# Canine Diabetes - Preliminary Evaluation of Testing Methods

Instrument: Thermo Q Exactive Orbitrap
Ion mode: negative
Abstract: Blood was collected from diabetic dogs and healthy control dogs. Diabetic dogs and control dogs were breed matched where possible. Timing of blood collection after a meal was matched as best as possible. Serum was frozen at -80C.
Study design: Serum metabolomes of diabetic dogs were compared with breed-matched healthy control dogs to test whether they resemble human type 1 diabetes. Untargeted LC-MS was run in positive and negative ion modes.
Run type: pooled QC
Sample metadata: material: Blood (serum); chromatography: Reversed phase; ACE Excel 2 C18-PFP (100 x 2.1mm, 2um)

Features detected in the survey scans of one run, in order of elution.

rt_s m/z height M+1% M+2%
45 146.8667 2.2e5 - -
45 134.8654 1.5e5 - -
45 128.0354 1.5e5 - -
45 126.9036 1.3e5 - -
45 96.9218 1.2e5 - -
45 258.0226 1.0e5 - -
45 128.9006 8.6e4 - -
45 206.0014 8.2e4 - -
45 174.8397 6.7e4 - -
45 136.8628 5.7e4 - -
45 172.9896 4.3e4 - -
46 200.8853 1.2e5 - -
46 280.9754 9.6e4 - -
46 150.8869 9.1e4 - -
46 390.0734 6.9e4 - -
46 162.9118 6.2e4 - -
46 134.9433 5.0e4 - -
46 225.9866 4.0e4 - -
46 214.9993 3.8e4 - -
46 359.0439 3.8e4 - -
46 212.8570 3.8e4 - -
46 198.8882 1.7e5 - -
46 150.9627 9.7e4 - -
46 152.8841 8.5e4 - -
46 74.9613 8.2e4 - -
46 324.9837 3.6e4 - -
46 215.9955 1.4e5 - -
46 186.8918 6.5e4 - -
46 222.8858 4.5e4 - -
46 283.9886 4.4e4 - -
46 188.9071 4.1e4 - -
46 213.8529 3.6e4 - -
46 128.8781 3.6e4 - -
47 264.0835 2.4e5 10 -
47 148.9437 2.1e5 - -
47 232.0468 1.7e5 7 39
47 252.9071 1.5e5 - -
47 172.8678 6.9e4 - -
47 210.9139 5.7e4 - -
47 254.9039 5.4e4 - -
47 294.0172 4.9e4 - -
47 216.8576 3.5e4 - -
47 208.9169 1.8e5 - -
47 221.8517 1.4e5 - -
47 205.8395 1.3e5 - -
47 223.8486 1.3e5 - -
47 207.8365 1.2e5 - -
47 136.9323 1.2e5 - -
47 170.8709 1.2e5 - -
47 210.9721 8.8e4 - -
47 126.8811 6.0e4 - -
47 209.8338 5.3e4 - -
47 118.9516 4.1e4 - -
47 135.0300 3.8e4 - -
47 133.9942 3.7e4 - -
47 177.8449 3.7e4 - -
47 203.9963 9.9e4 - -
47 180.8812 9.8e4 - -
47 134.9902 9.6e4 - -
47 286.0656 8.8e4 - -
47 233.9781 4.9e4 - -
47 86.9826 4.2e4 - -
47 138.9294 4.2e4 - -
47 225.8456 4.2e4 - -
47 222.8523 4.0e4 - -
47 214.8610 4.0e4 - -
47 180.8996 1.2e5 - -
47 104.9536 1.1e5 - -
47 136.9098 8.9e4 - -
47 290.8613 4.0e4 - -
47 182.8965 3.8e4 - -
48 242.0759 6.3e4 - -
48 121.9441 4.8e4 - -
48 232.9143 4.2e4 - -
48 119.9469 1.4e5 - -
48 181.9175 6.6e4 - -
48 99.0196 3.7e4 - -
48 94.9804 3.6e4 - -
48 130.9922 1.9e5 - -
48 97.0115 1.1e5 - -
48 101.9807 5.8e4 - -
48 207.9185 3.9e4 - -
48 146.9660 2.6e5 - -
48 92.0066 1.8e5 - -
48 100.9878 1.0e5 - -
48 255.8220 9.2e4 - -
48 235.9360 5.4e4 - -
49 191.9462 1.7e5 - -
49 187.8609 1.7e5 - -
49 173.9654 1.7e5 - -
49 129.9758 1.3e5 - -
49 189.8580 1.3e5 - -
49 257.8190 9.6e4 - -
49 279.9256 5.2e4 - -
49 88.9657 1.8e5 - -
49 100.9879 1.0e5 - -
49 231.8946 3.9e4 - -
50 88.9651 1.6e5 - -
50 149.0090 5.9e4 - -
50 89.0771 5.1e4 - -
50 105.0191 4.9e4 - -
51 118.0145 1.6e5 - -
51 259.9859 4.4e4 - -
51 92.0066 1.5e5 - -
51 286.9333 4.0e4 - -
52 198.9362 1.9e5 - -
52 126.9051 1.5e5 - -
52 387.1142 4.9e4 - -
52 75.0082 1.7e5 - -
52 431.1040 3.9e4 - -
53 144.9229 9.9e4 - -
53 298.9166 2.1e5 - -
53 88.8992 1.3e5 - -
53 89.0750 1.2e5 - -
53 82.9538 6.3e4 - -
53 206.9725 5.4e4 - -
53 92.0066 1.8e5 - -
53 154.9742 4.4e4 - -
53 212.9676 3.7e4 - -
53 89.0768 1.1e5 - -
53 88.9012 8.4e4 - -
54 210.9721 8.2e4 - -
54 201.0683 2.4e5 4 -
54 244.0137 9.5e4 - -
54 263.0388 8.5e4 - -
54 245.0579 7.8e4 - -
54 288.0036 4.0e4 - -
54 182.0434 1.9e5 5 -
54 222.9356 1.2e5 - -
54 272.0386 1.0e5 8 -
54 228.0490 8.3e4 - -
54 218.0199 4.6e4 - -
54 217.0153 4.1e4 - -
54 288.9498 3.6e4 - -
54 100.9879 1.2e5 - -
54 176.9616 6.9e4 - -
54 117.0192 4.2e4 - -
54 115.0148 5.3e4 - -
55 97.0039 6.4e4 - -
55 152.9784 1.3e5 - -
55 149.0454 8.0e4 - -
55 304.9140 6.3e4 - -
56 322.8977 2.1e5 - -
56 230.9556 3.6e4 - -
56 158.9785 8.3e4 - -
56 343.9946 4.5e4 - -
56 256.9003 3.7e4 - -
57 160.9178 6.7e4 - -
57 88.8990 6.2e4 - -
57 178.9774 9.9e4 - -
57 164.9568 7.0e4 - -
58 175.9593 7.2e4 - -
58 255.8220 6.4e4 - -
58 89.0752 9.7e4 - -
58 197.8079 7.8e4 - -
58 195.8109 5.7e4 - -
59 88.9010 5.5e4 - -
59 231.9314 4.7e4 - -
60 100.9879 1.2e5 - -
61 229.9159 4.1e4 - -
61 351.0001 8.2e4 - -
61 132.0124 7.9e4 - -
61 365.0243 3.5e4 - -
62 148.9545 1.3e5 - -
62 379.0252 1.1e5 17 -
62 394.9897 9.3e4 9 10
62 202.0155 7.1e4 - -
62 210.9721 6.2e4 - -
62 111.9733 4.1e4 - -
62 401.0067 3.9e4 - -
62 320.8861 3.7e4 - -
63 99.0084 4.1e4 - -
64 197.8079 5.3e4 - -
65 195.8109 3.8e4 - -
65 102.9487 4.2e4 - -
65 257.8190 4.3e4 - -
66 92.0066 1.7e5 - -
66 89.0748 8.4e4 - -
66 88.8993 8.2e4 - -
66 262.0015 3.7e4 - -
67 100.9879 1.1e5 - -
68 89.0751 1.0e5 - -
68 88.8990 8.7e4 - -
69 88.9653 2.2e5 - -
71 257.8191 4.5e4 - -
71 88.8996 7.0e4 - -
71 255.8220 5.3e4 - -
73 100.9879 9.6e4 - -
73 188.9492 4.3e4 - -
73 218.9820 1.8e5 5 -
73 201.0014 1.5e5 - -
73 262.9722 6.9e4 - -
73 146.9829 6.0e4 - -
73 286.9695 3.5e4 - -
73 129.0167 5.1e4 - -
73 306.9617 3.6e4 - -
73 100.9879 1.0e5 - -
74 202.0832 1.5e5 - -
74 248.9603 7.6e4 - -
74 180.9732 2.0e5 - -
74 101.0072 4.5e4 - -
75 112.0039 6.5e4 - -
75 130.0145 1.6e5 - -
75 146.0097 5.2e4 - -
75 208.9468 4.9e4 - -
75 258.9149 4.0e4 - -
76 195.8109 4.1e4 - -
76 197.8079 5.5e4 - -
76 115.9989 4.8e4 - -
76 100.9879 1.1e5 - -
76 92.0251 6.4e4 - -
76 88.9013 4.4e4 - -
77 102.0195 4.6e4 - -
77 103.0034 1.4e5 - -
77 84.0087 1.1e5 - -
77 92.0066 1.7e5 - -
77 211.9811 3.6e4 - -
78 96.0087 3.6e4 - -
78 89.0750 9.7e4 - -
78 231.9553 4.1e4 - -
78 127.9989 3.5e4 - -
78 88.8993 7.5e4 - -
78 254.8843 4.0e4 - -
78 242.9432 1.9e5 - -
78 328.9075 4.1e4 - -
79 178.9489 5.0e4 - -
80 89.0749 5.6e4 - -
80 88.8992 7.3e4 - -
80 89.0108 1.6e5 - -
81 310.9317 4.1e4 - -
81 307.9288 8.3e4 - -
82 89.0766 5.0e4 - -
82 100.9879 1.2e5 - -
83 216.0309 1.3e5 5 -
84 278.0013 6.9e4 8 -
84 89.0750 7.3e4 - -
84 246.9704 5.3e4 - -
85 140.9860 3.6e4 - -
85 94.9803 4.0e4 - -
85 89.0761 7.5e4 - -
85 88.9006 4.8e4 - -
86 330.9231 4.5e4 - -
86 89.0109 1.6e5 - -
86 88.9651 2.1e5 - -
87 184.9702 4.2e4 - -
89 312.8951 4.1e4 - -
89 530.8797 3.8e4 - -
89 224.9627 6.7e4 - -
90 89.0751 8.7e4 - -
90 195.8109 4.3e4 - -
90 89.0766 7.0e4 - -
90 88.9013 5.3e4 - -
90 92.0066 1.7e5 - -
91 334.9205 1.1e5 - -
91 147.0298 4.6e4 - -
93 88.8989 7.5e4 - -
93 246.9447 3.9e4 - -
93 284.9175 7.1e4 - -
94 196.9205 9.9e4 - -
94 344.8797 6.3e4 - -
94 88.9010 4.1e4 - -
94 92.0066 1.6e5 - -
94 268.9526 5.8e4 - -
95 240.9277 1.3e5 - -
96 215.0045 5.4e4 - -
97 88.9665 1.8e5 - -
97 240.9105 9.6e4 - -
97 128.9805 9.0e4 - -
97 92.0066 1.8e5 - -
97 374.9126 5.2e4 - -
97 144.9447 3.5e4 - -
97 202.9693 6.2e4 - -
98 170.9414 4.1e4 - -
99 424.9200 5.7e4 - -
99 88.9651 2.1e5 - -
100 89.0097 2.2e5 - -
100 302.8981 4.0e4 - -
100 100.9879 1.3e5 - -
100 117.9863 1.9e5 - -
100 172.9702 5.1e4 - -
101 216.9299 1.6e5 - -
101 89.0752 8.2e4 - -
101 88.8987 8.5e4 - -
101 88.9009 5.6e4 - -
102 84.9903 1.8e5 - -
102 201.9686 1.4e5 - -
102 121.0296 5.3e4 - -
102 152.9585 3.6e4 - -
102 186.9648 1.8e5 - -
103 178.9576 9.3e4 - -
103 92.0066 1.8e5 - -
104 256.9550 5.2e4 - -
106 92.0066 1.6e5 - -
107 222.9470 9.1e4 - -
107 118.9873 6.8e4 - -
107 134.9938 2.3e5 - -
107 418.9028 1.9e5 - -
107 352.9307 4.2e4 - -
108 257.8190 4.6e4 - -
109 115.0036 6.6e4 - -
109 138.9649 5.0e4 - -
109 84.0087 6.0e4 - -
110 208.9373 4.3e4 - -
110 88.9653 2.0e5 - -
110 117.0192 4.1e4 - -
110 414.9747 1.1e5 - -
110 89.0750 9.5e4 - -
110 88.8994 8.1e4 - -
111 324.9794 1.6e5 - -
111 280.9894 1.6e5 - -
111 322.9707 1.3e5 - -
111 342.9594 6.4e4 - -
111 89.0759 6.0e4 - -
111 304.9730 7.7e4 - -
111 144.9776 6.2e4 - -
111 293.9974 4.6e4 - -
111 532.9697 4.4e4 - -
111 386.9489 4.2e4 - -
111 312.9259 4.0e4 - -
111 88.9013 3.7e4 - -
111 318.9617 2.6e5 - -
111 294.9930 2.3e5 - -
111 309.0168 1.2e5 - -
111 248.9786 1.1e5 - -
111 517.0073 1.0e5 - -
111 430.9381 8.2e4 - -
111 176.9359 7.9e4 - -
111 232.9880 7.5e4 - -
111 349.0027 5.5e4 - -
111 280.9149 5.0e4 - -
111 250.9751 4.5e4 - -
111 290.9451 1.4e5 - -
111 442.9766 1.2e5 - -
111 330.9918 1.1e5 - -
111 252.9471 7.8e4 - -
111 180.9991 6.1e4 - -
111 334.9349 1.8e5 - -
111 324.9319 1.1e5 - -
112 190.7398 2.2e5 - -
112 220.0155 8.1e4 - -
112 849.0130 6.3e4 - -
112 510.9883 2.2e5 - -
112 335.0071 1.2e5 - -
112 620.0414 2.1e5 - -
112 218.0160 2.0e5 - -
112 827.0281 1.7e5 - -
112 90.0181 2.0e5 - -
113 88.9663 1.6e5 - -
113 101.0239 2.0e5 - -
113 833.0472 1.4e5 - -
113 641.0210 9.8e4 - -
113 92.0066 2.4e5 - -
113 86.0321 6.1e4 - -
113 435.9574 2.1e5 - -
113 89.0421 9.3e4 - -
114 134.0364 1.6e5 - -
114 84.0086 5.7e4 - -
114 80.9744 2.6e5 - -
114 310.9688 2.2e5 - -
114 849.0139 7.5e4 - -
114 396.0565 1.4e5 - -
115 625.0581 1.8e5 - -
115 650.9722 1.6e5 - -
115 144.9775 4.9e4 - -
116 615.0250 1.4e5 - -
116 335.0065 7.9e4 - -
116 189.0038 1.4e5 - -
116 176.9359 1.0e5 - -
116 882.9264 1.3e5 - -
116 641.0214 1.1e5 - -
116 458.9465 8.9e4 - -
116 330.9915 1.3e5 - -
116 428.0143 4.1e4 - -
116 510.9886 2.2e5 - -
116 448.9952 4.1e4 - -
117 334.9353 2.2e5 - -
117 252.9471 8.7e4 - -
117 428.9877 8.5e4 - -
117 115.0037 7.4e4 - -
117 294.9931 2.2e5 - -
117 290.9450 1.7e5 - -
117 216.0199 9.5e4 - -
117 442.9771 1.2e5 - -
117 280.9150 8.2e4 - -
117 232.9882 7.5e4 - -
117 349.0025 5.7e4 - -
117 304.9730 8.6e4 - -
117 293.9972 5.9e4 - -
117 309.0168 1.7e5 - -
117 517.0076 1.0e5 - -
117 170.9608 4.5e4 - -
118 324.9793 1.6e5 - -
118 414.9751 1.3e5 - -
118 324.9317 8.8e4 - -
118 532.9696 6.9e4 - -
118 265.0267 6.1e4 - -
118 275.9758 5.4e4 - -
118 322.9708 1.3e5 - -
118 264.9431 4.6e4 - -
118 280.9894 1.6e5 - -
